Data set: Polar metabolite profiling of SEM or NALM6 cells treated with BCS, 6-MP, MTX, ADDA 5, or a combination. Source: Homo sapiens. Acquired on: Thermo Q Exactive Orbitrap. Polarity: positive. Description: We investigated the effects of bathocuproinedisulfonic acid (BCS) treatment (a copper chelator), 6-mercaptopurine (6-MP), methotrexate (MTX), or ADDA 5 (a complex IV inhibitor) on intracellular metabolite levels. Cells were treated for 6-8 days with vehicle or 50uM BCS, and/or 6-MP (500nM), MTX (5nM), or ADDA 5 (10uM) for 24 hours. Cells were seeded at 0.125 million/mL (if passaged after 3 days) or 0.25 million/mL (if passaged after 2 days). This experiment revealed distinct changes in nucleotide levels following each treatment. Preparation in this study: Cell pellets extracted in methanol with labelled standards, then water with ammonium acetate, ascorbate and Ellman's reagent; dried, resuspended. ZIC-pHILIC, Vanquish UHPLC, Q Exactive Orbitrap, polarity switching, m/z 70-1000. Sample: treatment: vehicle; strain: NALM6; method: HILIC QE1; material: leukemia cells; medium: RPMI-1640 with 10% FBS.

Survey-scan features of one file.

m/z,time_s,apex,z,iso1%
272.076,467,2.2e5,-,-
72.081,467,2.0e5,-,-
322.124,467,2.0e5,-,-
180.086,467,1.5e5,-,-
280.113,467,1.4e5,-,-
240.050,467,1.0e5,-,-
173.055,469,5.7e5,-,-
290.086,469,4.4e5,-,-
157.061,469,3.9e5,-,-
177.087,469,2.5e5,-,-
213.048,469,2.3e5,-,-
383.012,469,2.2e5,-,-
178.122,469,1.8e5,-,-
352.123,469,1.7e5,-,-
445.977,469,1.5e5,-,-
176.055,469,1.0e5,-,-
407.129,469,9.6e4,-,-
189.196,471,4.4e5,-,-
228.110,471,3.9e5,-,-
391.098,471,2.6e5,-,-
445.177,471,1.6e5,-,-
378.169,471,1.6e5,-,-
119.045,471,1.4e5,-,-
412.389,471,1.4e5,-,-
381.170,471,1.3e5,-,-
144.138,471,1.3e5,-,-
267.118,471,1.2e5,-,-
331.113,471,1.2e5,-,-
374.363,471,1.1e5,-,-
415.098,471,1.1e5,-,-
289.102,471,9.9e4,-,-
518.256,472,5.7e5,1,34
119.089,472,2.7e5,-,-
249.119,472,2.1e5,-,-
428.384,472,1.2e5,-,-
239.149,472,1.2e5,-,-
522.251,472,1.2e5,-,-
248.034,472,1.1e5,-,-
361.087,472,1.1e5,-,-
229.199,472,9.7e4,-,-
370.167,474,2.0e5,-,-
184.181,474,1.6e5,-,-
548.228,474,1.4e5,-,-
354.227,474,1.3e5,-,-
202.180,474,1.2e5,-,-
459.073,474,9.3e4,-,-
706.009,475,7.9e5,1,32
111.091,475,7.4e5,-,-
147.069,475,5.2e5,-,-
438.220,475,3.4e5,-,-
332.561,475,3.0e5,-,-
124.079,475,3.0e5,-,-
130.044,475,2.9e5,-,-
542.068,475,2.7e5,-,-
124.096,475,2.4e5,-,-
386.162,475,2.4e5,-,-
461.358,475,2.0e5,-,-
294.115,475,1.6e5,-,-
279.090,475,1.6e5,-,-
436.222,475,1.4e5,-,-
410.373,475,1.3e5,-,-
126.066,475,1.3e5,-,-
167.154,475,1.2e5,-,-
247.087,475,1.2e5,-,-
350.157,475,1.1e5,-,-
276.090,475,1.1e5,-,-
186.095,475,1.0e5,-,-
173.201,475,9.3e4,-,-
330.336,475,9.1e4,-,-
180.076,475,8.2e4,-,-
194.084,475,7.4e4,-,-
243.097,477,6.8e5,-,-
139.123,477,6.1e5,-,-
130.045,477,4.6e5,-,-
686.097,477,4.3e5,-,-
419.081,477,4.1e5,1,25
73.790,477,3.8e5,-,-
582.988,477,3.4e5,-,-
337.135,477,3.0e5,-,-
437.092,477,2.6e5,-,-
195.122,477,2.6e5,-,-
73.789,477,2.6e5,-,-
147.064,477,2.4e5,-,-
205.129,477,1.9e5,-,-
428.036,477,1.9e5,-,-
396.113,477,1.7e5,-,-
115.123,477,1.6e5,-,-
230.113,477,1.3e5,-,-
178.159,477,1.3e5,-,-
411.049,477,1.2e5,-,-
663.452,477,1.2e5,-,-
787.602,477,1.1e5,-,-
261.071,477,1.1e5,-,-
352.320,477,1.1e5,-,-
139.119,477,8.8e4,-,-
158.165,477,8.4e4,-,-
233.084,477,8.3e4,-,-
152.047,477,7.8e4,-,-
110.027,479,7.0e5,-,-
207.097,479,1.8e5,-,-
